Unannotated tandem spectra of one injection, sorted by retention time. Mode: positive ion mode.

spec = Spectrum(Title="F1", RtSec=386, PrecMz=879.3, mz=[116.1, 172.1, 173.1, 227.0, 268.0, 470.1, 471.1, 472.1, 473.1, 474.1, 475.1], rel_int=[63, 170, 28, 28, 22, 24, 999, 202, 467, 142, 69])

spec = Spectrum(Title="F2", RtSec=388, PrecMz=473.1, mz=[77.2, 116.1, 117.1, 172.1, 209.1, 241.8, 268.0, 270.0, 271.0, 286.0, 469.2, 471.0, 471.1, 471.4, 473.1, 473.1, 473.3, 473.4], rel_int=[31, 135, 41, 269, 30, 31, 32, 28, 28, 34, 35, 28, 999, 107, 28, 468, 38, 39])

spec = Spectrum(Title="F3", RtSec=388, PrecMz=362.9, mz=[50.7, 91.0, 108.1, 111.1, 159.0, 182.9, 190.3, 227.0, 228.0, 252.9, 268.3, 269.3, 284.3, 309.9, 324.2, 324.4, 361.2, 361.3], rel_int=[88, 80, 84, 76, 999, 90, 88, 847, 113, 76, 82, 80, 76, 82, 90, 78, 181, 78])

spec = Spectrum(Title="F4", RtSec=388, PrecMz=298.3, mz=[80.2, 130.2, 160.0, 174.1, 182.9, 184.8, 196.6, 223.8, 239.1, 252.9, 256.3, 257.3, 258.3, 258.3, 274.2, 296.2, 298.3, 298.3], rel_int=[30, 40, 25, 28, 28, 23, 37, 28, 25, 28, 999, 176, 40, 24, 29, 24, 28, 122])

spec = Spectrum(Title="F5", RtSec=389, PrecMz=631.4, mz=[91.0, 159.0, 186.6, 224.0, 226.9, 285.3, 294.9, 299.1, 362.9, 430.9, 445.1, 497.3, 498.9, 566.9, 628.4, 628.9, 629.4, 631.4], rel_int=[166, 660, 115, 113, 793, 115, 299, 120, 731, 904, 106, 144, 343, 106, 230, 179, 124, 999])

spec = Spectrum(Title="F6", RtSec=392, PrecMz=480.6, mz=[235.1, 242.3, 242.9, 244.0, 306.3, 362.3, 436.5, 439.1, 440.3, 441.1, 446.3, 477.3, 477.5, 478.5, 478.5, 480.3, 480.4, 480.6], rel_int=[17, 25, 18, 16, 14, 19, 14, 29, 16, 34, 20, 14, 14, 24, 16, 15, 15, 999])

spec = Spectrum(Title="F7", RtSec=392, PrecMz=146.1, mz=[52.2, 79.3, 94.8, 100.1, 104.0, 105.0, 106.0, 107.4, 115.2, 119.0, 121.7, 122.0, 123.0, 124.0, 132.0, 134.0, 135.0, 146.1], rel_int=[51, 57, 57, 90, 999, 91, 388, 66, 53, 80, 54, 762, 53, 591, 605, 394, 78, 465])

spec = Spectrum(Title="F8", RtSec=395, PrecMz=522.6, mz=[184.9, 203.9, 270.3, 271.3, 287.3, 292.3, 320.9, 366.3, 388.8, 446.4, 456.8, 498.6, 503.6, 519.3, 520.3, 520.6, 522.6, 522.8], rel_int=[9, 7, 19, 18, 6, 9, 12, 6, 10, 6, 8, 6, 6, 11, 13, 12, 999, 7])

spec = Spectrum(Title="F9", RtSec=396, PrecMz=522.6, mz=[163.0, 197.3, 226.9, 270.3, 292.3, 377.4, 388.8, 486.8, 488.3, 519.3, 519.6, 520.3, 520.5, 520.6, 520.8, 522.2, 522.4, 522.6], rel_int=[17, 16, 20, 21, 21, 16, 16, 19, 16, 16, 21, 23, 26, 26, 18, 15, 22, 999])

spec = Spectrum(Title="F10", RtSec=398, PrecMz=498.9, mz=[91.0, 159.0, 184.9, 227.0, 228.0, 231.0, 294.9, 362.9, 386.9, 430.9, 495.6, 495.8, 496.3, 496.6, 496.8, 497.3, 497.3, 498.9], rel_int=[83, 129, 113, 999, 120, 81, 81, 253, 89, 225, 102, 83, 140, 87, 122, 218, 163, 85])

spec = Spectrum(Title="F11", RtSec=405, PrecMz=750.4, mz=[227.0, 654.3, 693.3, 694.4, 695.3, 709.4, 710.4, 711.4, 712.4, 713.4, 746.8, 747.9], rel_int=[29, 25, 46, 35, 21, 999, 341, 370, 216, 45, 21, 20])

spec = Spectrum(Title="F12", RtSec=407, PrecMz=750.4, mz=[226.9, 693.4, 709.4, 710.4, 711.4, 712.4, 713.4, 750.4], rel_int=[23, 43, 999, 366, 447, 207, 31, 21])

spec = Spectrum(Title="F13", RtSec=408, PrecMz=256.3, mz=[107.1, 108.6, 127.4, 132.1, 160.0, 169.2, 179.0, 189.0, 231.1, 232.1, 238.3, 256.3, 256.3], rel_int=[56, 56, 69, 53, 53, 55, 42, 54, 50, 51, 107, 999, 187])

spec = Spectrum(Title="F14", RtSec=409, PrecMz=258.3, mz=[70.4, 91.0, 98.1, 112.1, 113.1, 127.0, 162.9, 179.1, 189.0, 225.1, 239.1, 240.3, 243.1, 256.3, 256.3, 256.6, 258.2, 258.3], rel_int=[34, 31, 40, 36, 30, 36, 30, 37, 31, 40, 37, 32, 32, 611, 110, 33, 56, 999])

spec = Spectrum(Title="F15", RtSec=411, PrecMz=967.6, mz=[227.0, 494.6, 495.3, 496.3, 497.3, 967.6], rel_int=[22, 52, 999, 213, 94, 176])

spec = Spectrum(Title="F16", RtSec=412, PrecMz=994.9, mz=[140.4, 159.0, 227.0, 465.2, 466.5, 473.3, 475.3, 518.4, 519.3, 519.4, 522.6, 523.6, 524.6, 525.6, 528.5, 945.5, 992.1, 994.9], rel_int=[28, 29, 129, 33, 27, 68, 33, 66, 27, 28, 999, 389, 97, 44, 28, 32, 31, 61])

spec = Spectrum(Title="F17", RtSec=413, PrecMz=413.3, mz=[159.2, 161.1, 171.0, 210.0, 254.3, 285.8, 301.1, 301.2, 302.2, 309.1, 325.9, 338.3, 366.6, 371.2, 410.5, 411.2, 411.5, 413.3], rel_int=[58, 47, 47, 48, 43, 40, 50, 40, 67, 41, 44, 60, 66, 103, 388, 54, 280, 999])

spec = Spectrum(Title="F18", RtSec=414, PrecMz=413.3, mz=[86.7, 145.1, 296.3, 296.9, 301.1, 371.2, 379.4, 394.4, 397.4, 410.2, 410.3, 410.3, 410.5, 411.4, 411.5, 413.3, 413.3, 413.4], rel_int=[43, 32, 44, 37, 107, 35, 41, 37, 35, 32, 36, 32, 232, 47, 304, 999, 102, 53])

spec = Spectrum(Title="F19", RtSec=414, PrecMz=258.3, mz=[108.8, 125.1, 181.0, 188.9, 240.3, 256.3, 256.3, 258.1, 258.3], rel_int=[52, 51, 53, 43, 48, 191, 89, 42, 999])

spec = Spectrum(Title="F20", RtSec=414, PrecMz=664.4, mz=[146.1, 159.0, 207.1, 215.2, 226.9, 257.0, 362.9, 376.9, 399.2, 430.9, 457.8, 495.2, 661.5, 662.0, 662.5, 662.6, 662.7, 664.4], rel_int=[84, 120, 82, 77, 479, 79, 132, 68, 68, 263, 68, 70, 150, 79, 140, 84, 92, 999])

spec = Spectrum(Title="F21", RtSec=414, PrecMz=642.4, mz=[136.1, 159.0, 226.9, 321.3, 331.2, 362.9, 413.2, 417.6, 446.7, 453.8, 567.9, 584.4, 606.9, 631.4, 639.4, 640.4, 642.1, 642.4], rel_int=[87, 84, 173, 86, 80, 82, 101, 89, 87, 89, 78, 78, 86, 76, 84, 95, 99, 999])

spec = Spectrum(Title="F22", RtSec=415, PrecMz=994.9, mz=[184.9, 227.0, 269.0, 361.2, 379.9, 385.1, 385.9, 416.0, 456.8, 476.9, 522.6, 523.6, 524.6, 550.8, 624.9, 728.8, 769.2, 927.6], rel_int=[119, 129, 97, 140, 99, 95, 95, 110, 106, 95, 999, 360, 108, 95, 119, 144, 104, 99])

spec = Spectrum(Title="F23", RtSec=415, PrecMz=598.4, mz=[122.1, 159.0, 199.1, 227.0, 283.3, 298.2, 298.3, 312.3, 330.2, 362.9, 430.9, 461.8, 587.4, 595.0, 596.4, 596.7, 598.4, 598.8], rel_int=[49, 49, 56, 270, 59, 73, 99, 49, 56, 101, 66, 52, 72, 48, 85, 49, 999, 55])

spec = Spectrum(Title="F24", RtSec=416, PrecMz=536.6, mz=[184.9, 233.1, 264.3, 266.3, 268.9, 284.3, 292.3, 296.8, 475.1, 495.3, 496.3, 497.3, 520.6, 533.4, 534.6, 534.8, 536.3, 536.6], rel_int=[40, 39, 38, 37, 36, 51, 51, 37, 37, 999, 240, 130, 36, 40, 46, 41, 56, 258])

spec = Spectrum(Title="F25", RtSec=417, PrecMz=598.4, mz=[123.9, 159.0, 214.2, 227.0, 257.3, 284.8, 424.3, 431.9, 482.8, 496.3, 557.4, 562.4, 562.9, 563.4, 587.4, 595.9, 596.4, 598.4], rel_int=[42, 41, 43, 96, 39, 46, 41, 48, 39, 60, 40, 48, 70, 44, 53, 50, 84, 999])

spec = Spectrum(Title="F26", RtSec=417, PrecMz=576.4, mz=[133.1, 159.0, 226.9, 252.9, 256.3, 277.2, 339.0, 496.3, 553.3, 573.4, 573.9, 574.3, 574.4, 574.5, 576.1, 576.4, 576.5, 576.6], rel_int=[35, 47, 40, 31, 32, 38, 35, 34, 33, 48, 32, 34, 43, 58, 54, 999, 37, 37])

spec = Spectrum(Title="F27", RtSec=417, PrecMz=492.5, mz=[64.1, 217.9, 220.2, 234.9, 242.3, 243.3, 249.1, 270.3, 361.2, 381.3, 449.2, 452.8, 453.8, 460.8, 473.3, 489.3, 490.3, 492.5], rel_int=[165, 183, 141, 179, 183, 155, 137, 260, 183, 176, 151, 148, 158, 179, 250, 151, 151, 999])

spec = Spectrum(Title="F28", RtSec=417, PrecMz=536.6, mz=[188.6, 252.9, 266.3, 341.2, 352.8, 400.8, 466.5, 495.3, 495.4, 495.5, 496.3, 497.3, 520.5, 533.4, 534.3, 534.5, 536.6, 536.6], rel_int=[82, 55, 55, 61, 66, 57, 61, 999, 55, 58, 338, 120, 83, 73, 61, 57, 211, 334])

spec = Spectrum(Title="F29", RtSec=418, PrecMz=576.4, mz=[187.8, 189.0, 243.9, 281.3, 371.2, 439.2, 439.7, 446.8, 495.3, 496.4, 565.4, 573.4, 573.4, 573.9, 574.4, 574.4, 576.4, 576.5], rel_int=[58, 73, 54, 55, 59, 64, 62, 55, 82, 67, 60, 167, 126, 103, 97, 55, 999, 55])

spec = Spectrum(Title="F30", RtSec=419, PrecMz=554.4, mz=[172.1, 240.1, 240.1, 254.3, 271.3, 295.0, 320.3, 403.2, 417.0, 418.9, 508.5, 519.4, 530.0, 543.9, 550.7, 551.9, 552.1, 554.4], rel_int=[36, 33, 38, 35, 34, 34, 42, 42, 39, 45, 92, 43, 44, 48, 40, 34, 34, 999])

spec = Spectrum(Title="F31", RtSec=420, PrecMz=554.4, mz=[134.1, 156.2, 216.9, 226.9, 226.9, 259.9, 352.9, 414.9, 420.9, 508.5, 518.9, 551.6, 551.9, 552.3, 554.1, 554.4, 554.5, 554.6], rel_int=[66, 50, 52, 62, 78, 48, 52, 58, 72, 150, 56, 91, 49, 50, 65, 999, 82, 64])

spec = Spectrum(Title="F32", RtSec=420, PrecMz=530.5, mz=[138.1, 144.1, 159.0, 177.1, 210.1, 227.0, 287.1, 324.2, 358.3, 362.9, 395.2, 419.2, 430.9, 492.0, 497.8, 521.4, 528.5, 530.5], rel_int=[93, 111, 182, 89, 100, 431, 87, 87, 102, 167, 145, 87, 89, 95, 87, 95, 134, 999])

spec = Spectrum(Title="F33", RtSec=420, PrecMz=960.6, mz=[159.0, 227.0, 294.9, 362.9, 405.3, 430.9, 567.2, 569.0, 661.8, 693.3, 709.4, 710.4, 711.4, 712.4, 760.6, 796.8, 939.0, 960.6], rel_int=[91, 209, 66, 88, 76, 116, 66, 58, 59, 70, 999, 420, 475, 242, 62, 61, 62, 305])

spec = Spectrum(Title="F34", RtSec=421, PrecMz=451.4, mz=[100.4, 210.1, 230.2, 259.0, 328.0, 362.9, 378.1, 413.3, 420.9, 437.5, 448.4, 448.4, 448.9, 449.3, 449.3, 449.5, 451.4, 451.5], rel_int=[20, 28, 19, 20, 24, 24, 22, 25, 31, 25, 18, 25, 18, 15, 19, 16, 999, 25])

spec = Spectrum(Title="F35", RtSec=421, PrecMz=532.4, mz=[109.1, 201.9, 203.1, 210.1, 227.0, 236.1, 362.3, 451.4, 471.1, 495.3, 521.9, 522.4, 529.4, 530.4, 530.5, 532.2, 532.4, 532.5], rel_int=[66, 70, 58, 64, 177, 66, 75, 95, 60, 350, 60, 63, 84, 71, 704, 59, 999, 99])

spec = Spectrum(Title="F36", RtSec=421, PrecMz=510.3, mz=[171.1, 184.9, 227.0, 254.6, 256.3, 265.2, 270.3, 284.3, 341.4, 374.9, 439.3, 486.8, 499.9, 507.9, 508.5, 510.1, 510.3, 510.6], rel_int=[38, 33, 68, 38, 39, 33, 33, 58, 40, 40, 37, 34, 40, 33, 999, 43, 695, 152])

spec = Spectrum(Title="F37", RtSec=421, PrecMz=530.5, mz=[61.0, 159.0, 172.1, 182.0, 227.0, 228.0, 232.0, 259.1, 285.8, 430.9, 456.3, 496.8, 509.3, 521.4, 527.3, 527.5, 528.5, 530.5], rel_int=[64, 83, 69, 81, 246, 69, 69, 64, 69, 96, 72, 80, 89, 64, 95, 109, 145, 999])

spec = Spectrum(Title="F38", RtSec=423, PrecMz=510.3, mz=[144.1, 201.2, 227.0, 268.3, 333.7, 348.5, 371.2, 397.8, 413.3, 471.1, 473.1, 476.7, 485.6, 492.6, 507.0, 508.5, 510.3, 510.6], rel_int=[32, 35, 47, 34, 30, 30, 34, 36, 34, 43, 48, 31, 36, 48, 32, 999, 555, 99])

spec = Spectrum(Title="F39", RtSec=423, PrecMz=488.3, mz=[64.1, 181.0, 216.9, 226.9, 232.9, 276.9, 329.2, 348.9, 352.9, 413.3, 420.3, 420.9, 453.3, 485.1, 485.3, 486.5, 488.3, 488.5], rel_int=[80, 53, 49, 89, 45, 63, 63, 43, 68, 56, 45, 93, 53, 59, 44, 118, 999, 63])

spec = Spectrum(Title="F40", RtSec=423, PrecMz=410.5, mz=[109.1, 127.1, 144.1, 214.2, 228.9, 243.3, 247.2, 268.3, 282.3, 298.0, 325.3, 334.3, 371.2, 377.8, 393.4, 410.4, 410.5, 410.7], rel_int=[320, 103, 56, 52, 52, 52, 51, 67, 54, 54, 81, 52, 54, 63, 62, 60, 999, 62])

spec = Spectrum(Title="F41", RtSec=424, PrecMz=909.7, mz=[159.0, 201.0, 227.0, 362.9, 420.9, 430.9, 494.6, 566.9, 608.6, 632.4, 634.9, 702.6, 702.9, 770.8, 839.5, 841.5, 850.8, 909.7], rel_int=[138, 75, 675, 228, 71, 138, 74, 151, 72, 90, 88, 67, 141, 138, 87, 75, 75, 999])

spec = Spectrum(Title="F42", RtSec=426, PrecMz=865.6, mz=[227.0, 262.1, 301.2, 320.9, 329.2, 344.2, 362.9, 366.9, 381.4, 382.4, 430.9, 441.3, 456.9, 592.8, 616.4, 728.8, 830.3, 865.6], rel_int=[215, 84, 77, 100, 61, 74, 144, 62, 66, 67, 98, 69, 64, 69, 100, 102, 72, 999])

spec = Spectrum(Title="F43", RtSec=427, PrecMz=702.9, mz=[159.0, 219.1, 226.9, 228.0, 229.1, 272.9, 289.1, 294.9, 341.0, 362.9, 364.9, 371.2, 430.9, 439.1, 498.9, 534.5, 605.6, 634.9], rel_int=[344, 95, 999, 166, 91, 91, 86, 122, 93, 164, 105, 116, 571, 103, 213, 86, 89, 207])

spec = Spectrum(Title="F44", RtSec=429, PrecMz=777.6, mz=[69.5, 159.0, 220.1, 227.0, 272.7, 298.1, 371.2, 376.2, 474.1, 573.2, 640.7, 710.4, 731.0, 773.4, 774.9, 775.9, 777.4, 777.6], rel_int=[91, 129, 100, 179, 89, 82, 80, 104, 95, 82, 87, 122, 93, 84, 139, 82, 129, 999])

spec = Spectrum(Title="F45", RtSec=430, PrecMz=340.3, mz=[45.4, 169.0, 220.2, 240.3, 254.3, 255.3, 263.1, 279.2, 280.3, 284.3, 288.5, 298.3, 299.3, 303.4, 320.0, 338.3, 340.3, 340.4], rel_int=[59, 67, 76, 68, 999, 176, 84, 73, 152, 129, 64, 506, 220, 64, 64, 227, 961, 279])

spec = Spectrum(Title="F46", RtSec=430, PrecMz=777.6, mz=[184.9, 189.2, 227.0, 229.0, 361.0, 362.9, 366.9, 371.2, 441.3, 452.4, 488.9, 591.3, 634.9, 643.1, 665.1, 774.4, 774.8, 777.6], rel_int=[75, 85, 105, 88, 92, 79, 75, 102, 77, 87, 88, 81, 196, 77, 75, 92, 113, 999])

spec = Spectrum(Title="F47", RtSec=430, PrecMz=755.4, mz=[159.0, 226.9, 655.3, 694.4, 695.3, 696.3, 709.4, 710.4, 711.4, 711.5, 711.5, 711.8, 712.4, 713.4, 714.4, 752.4], rel_int=[26, 21, 40, 36, 93, 33, 57, 378, 999, 44, 20, 25, 578, 206, 40, 35])

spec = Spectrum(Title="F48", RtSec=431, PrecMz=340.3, mz=[55.1, 254.3, 254.3, 255.3, 280.3, 284.3, 286.3, 296.3, 296.9, 298.3, 298.3, 299.3, 300.3, 338.3, 340.3, 340.4, 340.4, 340.7], rel_int=[45, 719, 53, 209, 174, 47, 44, 50, 50, 46, 441, 141, 62, 152, 999, 161, 89, 54])

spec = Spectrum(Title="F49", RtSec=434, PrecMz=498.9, mz=[159.0, 227.0, 228.0, 320.9, 357.2, 362.9, 363.9, 424.4, 430.8, 430.9, 495.6, 495.9, 496.0, 496.3, 496.6, 496.8, 497.3, 498.8], rel_int=[171, 999, 61, 111, 99, 222, 71, 63, 86, 130, 109, 64, 98, 377, 78, 141, 144, 162])

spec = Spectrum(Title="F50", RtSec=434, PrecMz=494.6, mz=[91.0, 94.9, 140.1, 171.1, 185.9, 227.0, 270.3, 297.8, 306.9, 353.6, 357.1, 381.2, 471.8, 491.3, 492.3, 492.5, 494.3, 494.6], rel_int=[77, 73, 81, 101, 73, 178, 75, 75, 101, 73, 91, 91, 99, 105, 93, 73, 172, 999])

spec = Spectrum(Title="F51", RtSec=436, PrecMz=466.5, mz=[128.5, 159.0, 226.9, 242.3, 259.9, 260.1, 271.3, 331.0, 420.2, 437.2, 442.2, 444.1, 459.2, 464.0, 466.3, 466.3, 466.5, 466.8], rel_int=[36, 75, 128, 46, 45, 36, 36, 37, 41, 40, 62, 44, 44, 37, 42, 97, 999, 80])

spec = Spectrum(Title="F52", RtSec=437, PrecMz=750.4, mz=[227.0, 631.5, 653.3, 693.3, 694.4, 695.4, 696.3, 709.4, 710.4, 711.4, 712.4, 713.4], rel_int=[21, 24, 42, 79, 36, 22, 21, 999, 535, 489, 187, 29])

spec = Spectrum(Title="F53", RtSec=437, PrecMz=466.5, mz=[155.4, 159.0, 160.0, 214.3, 227.0, 228.0, 259.9, 261.1, 271.3, 318.9, 393.9, 400.8, 463.8, 463.8, 464.3, 466.3, 466.5, 466.8], rel_int=[35, 32, 30, 32, 83, 29, 31, 35, 53, 28, 31, 30, 31, 40, 36, 148, 999, 115])

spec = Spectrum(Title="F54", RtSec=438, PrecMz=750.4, mz=[693.3, 709.4, 710.4, 711.4, 712.4, 713.4, 750.4], rel_int=[26, 999, 434, 448, 163, 23, 25])

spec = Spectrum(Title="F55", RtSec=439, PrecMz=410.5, mz=[119.0, 141.0, 214.3, 216.9, 242.3, 243.9, 327.7, 348.8, 363.2, 371.2, 408.2, 410.3, 410.3, 410.5, 410.8], rel_int=[66, 73, 79, 77, 73, 68, 77, 75, 64, 191, 48, 125, 70, 999, 167])

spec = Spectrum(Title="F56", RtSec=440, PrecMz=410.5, mz=[85.2, 109.1, 158.2, 181.1, 186.2, 204.1, 226.9, 350.4, 371.2, 378.2, 380.9, 408.2, 410.3, 410.4, 410.5, 410.8], rel_int=[83, 96, 83, 90, 83, 79, 92, 77, 149, 90, 101, 87, 66, 135, 999, 92])

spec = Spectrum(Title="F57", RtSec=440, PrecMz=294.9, mz=[129.5, 159.0, 160.0, 160.1, 176.5, 188.0, 215.9, 221.1, 227.0, 228.0, 237.2, 251.7, 280.3, 293.1, 293.2, 293.2, 295.1, 295.2], rel_int=[143, 999, 167, 109, 140, 118, 109, 109, 808, 134, 170, 112, 128, 121, 115, 149, 131, 125])

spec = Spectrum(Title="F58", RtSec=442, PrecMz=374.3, mz=[105.1, 132.1, 133.1, 150.1, 151.1, 277.1, 294.3, 305.2, 308.8, 311.8, 334.3, 352.0, 372.2, 372.2, 372.4, 372.6, 374.1, 374.3], rel_int=[82, 155, 66, 485, 166, 86, 66, 71, 73, 80, 73, 69, 66, 66, 67, 87, 91, 999])

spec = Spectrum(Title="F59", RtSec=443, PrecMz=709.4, mz=[227.0, 242.9, 242.9, 348.3, 362.9, 430.9, 456.4, 474.4, 507.1, 663.5, 705.4, 705.5, 706.6, 707.2, 707.5, 709.2, 709.4, 709.5], rel_int=[838, 207, 181, 187, 243, 289, 252, 289, 170, 198, 300, 357, 453, 291, 804, 209, 999, 382])

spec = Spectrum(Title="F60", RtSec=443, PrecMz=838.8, mz=[159.0, 227.0, 228.0, 301.2, 332.3, 362.9, 430.9, 432.9, 498.9, 499.9, 566.9, 624.8, 634.9, 702.9, 770.8, 800.3, 835.3, 838.5], rel_int=[196, 999, 152, 103, 80, 226, 136, 88, 145, 108, 481, 78, 163, 292, 111, 106, 80, 92])

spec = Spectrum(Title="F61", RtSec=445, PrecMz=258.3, mz=[99.7, 107.1, 147.1, 161.0, 189.0, 240.3, 241.6, 256.2, 256.3, 256.3, 258.3], rel_int=[92, 95, 81, 67, 115, 136, 67, 90, 203, 171, 999])

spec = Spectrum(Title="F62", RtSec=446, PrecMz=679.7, mz=[84.3, 227.0, 242.9, 247.9, 252.9, 284.3, 294.9, 318.9, 327.1, 340.4, 341.4, 342.4, 370.9, 456.4, 466.5, 663.5, 677.4, 677.5], rel_int=[90, 78, 60, 60, 67, 62, 64, 87, 74, 999, 329, 104, 64, 65, 67, 88, 189, 68])

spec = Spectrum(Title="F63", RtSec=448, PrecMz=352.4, mz=[100.1, 160.1, 227.1, 256.3, 263.6, 284.3, 285.3, 292.2, 312.3, 350.2, 352.2, 352.4], rel_int=[73, 70, 72, 61, 81, 57, 55, 55, 67, 58, 57, 999])

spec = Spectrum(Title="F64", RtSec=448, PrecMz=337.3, mz=[100.1, 107.9, 112.1, 134.0, 145.0, 203.0, 226.8, 226.9, 258.3, 284.3, 335.2, 337.1, 337.2, 337.3], rel_int=[125, 216, 152, 140, 148, 160, 167, 186, 156, 152, 137, 198, 160, 999])

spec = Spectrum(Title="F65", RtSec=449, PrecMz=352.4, mz=[96.1, 100.1, 116.1, 135.1, 145.0, 152.1, 159.0, 164.3, 222.2, 272.9, 284.3, 312.4, 315.2, 337.4, 350.2, 350.3, 350.3, 352.4], rel_int=[23, 42, 20, 30, 22, 22, 35, 28, 22, 20, 42, 23, 20, 42, 34, 34, 40, 999])

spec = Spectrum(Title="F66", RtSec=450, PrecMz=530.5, mz=[159.0, 207.1, 227.0, 228.0, 256.8, 275.2, 282.3, 294.9, 352.1, 377.1, 430.9, 447.2, 501.3, 527.4, 528.3, 528.5, 530.4, 530.5], rel_int=[88, 86, 311, 82, 93, 80, 71, 84, 66, 73, 97, 71, 75, 118, 93, 173, 145, 999])

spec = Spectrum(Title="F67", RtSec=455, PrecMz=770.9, mz=[147.1, 157.0, 159.0, 195.0, 227.0, 228.0, 263.1, 362.9, 379.9, 430.9, 445.4, 498.9, 499.0, 499.9, 539.3, 566.9, 634.9, 702.9], rel_int=[94, 92, 136, 85, 999, 86, 90, 160, 96, 386, 88, 351, 94, 88, 88, 272, 287, 90])

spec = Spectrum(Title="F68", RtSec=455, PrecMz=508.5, mz=[91.8, 227.0, 256.3, 257.3, 306.9, 308.9, 326.3, 404.9, 441.3, 462.1, 475.4, 483.2, 492.5, 505.8, 506.5, 506.6, 508.5, 508.6], rel_int=[68, 135, 265, 101, 70, 109, 65, 68, 137, 72, 70, 72, 125, 80, 78, 182, 781, 999])

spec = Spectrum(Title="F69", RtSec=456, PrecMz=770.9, mz=[159.0, 160.0, 204.2, 227.0, 265.1, 282.3, 343.9, 362.9, 430.9, 431.0, 437.9, 498.9, 499.9, 566.9, 634.9, 681.7, 702.9, 768.8], rel_int=[239, 59, 75, 999, 60, 59, 59, 223, 353, 69, 83, 202, 81, 211, 150, 59, 60, 63])

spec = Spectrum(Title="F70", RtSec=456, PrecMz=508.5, mz=[102.1, 210.2, 227.0, 230.9, 254.3, 256.3, 256.3, 271.3, 280.3, 285.3, 371.2, 421.8, 441.3, 471.8, 505.3, 506.5, 508.6, 508.7], rel_int=[67, 79, 130, 74, 75, 139, 68, 82, 82, 84, 74, 74, 92, 74, 99, 99, 999, 70])

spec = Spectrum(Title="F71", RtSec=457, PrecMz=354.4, mz=[98.4, 110.1, 176.9, 191.6, 215.1, 227.0, 228.0, 228.0, 266.3, 268.3, 284.3, 285.1, 285.3, 293.9, 351.8, 352.4, 354.1, 354.4], rel_int=[17, 15, 16, 15, 18, 62, 24, 15, 39, 18, 249, 16, 47, 15, 14, 88, 16, 999])

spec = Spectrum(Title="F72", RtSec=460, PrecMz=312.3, mz=[184.9, 226.9, 296.3, 310.1, 310.3, 312.1, 312.3], rel_int=[55, 56, 69, 55, 58, 59, 999])

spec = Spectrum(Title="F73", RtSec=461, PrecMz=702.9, mz=[159.0, 227.0, 229.0, 338.9, 345.2, 362.9, 430.9, 432.0, 434.9, 498.9, 499.2, 566.9, 570.4, 634.9, 634.9, 672.4, 700.8, 702.9], rel_int=[401, 999, 93, 80, 85, 378, 887, 86, 78, 124, 110, 208, 78, 76, 73, 86, 95, 112])

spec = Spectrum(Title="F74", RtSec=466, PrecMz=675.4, mz=[149.1, 159.0, 227.0, 242.9, 263.1, 275.2, 320.9, 336.9, 405.9, 431.0, 452.7, 457.8, 478.7, 504.8, 611.4, 642.4, 675.0, 675.4], rel_int=[75, 140, 79, 77, 79, 150, 79, 79, 114, 75, 75, 80, 97, 84, 75, 92, 94, 999])

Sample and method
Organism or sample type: Cyanobacteria
Mass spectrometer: maXis
Preparation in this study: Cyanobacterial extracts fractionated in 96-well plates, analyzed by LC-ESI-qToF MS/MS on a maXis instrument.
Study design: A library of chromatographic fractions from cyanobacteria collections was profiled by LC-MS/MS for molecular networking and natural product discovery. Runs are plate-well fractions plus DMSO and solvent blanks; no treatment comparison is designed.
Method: LC-ESI-qToF MS/MS, maXis
Project: Cyanobacteria
Repository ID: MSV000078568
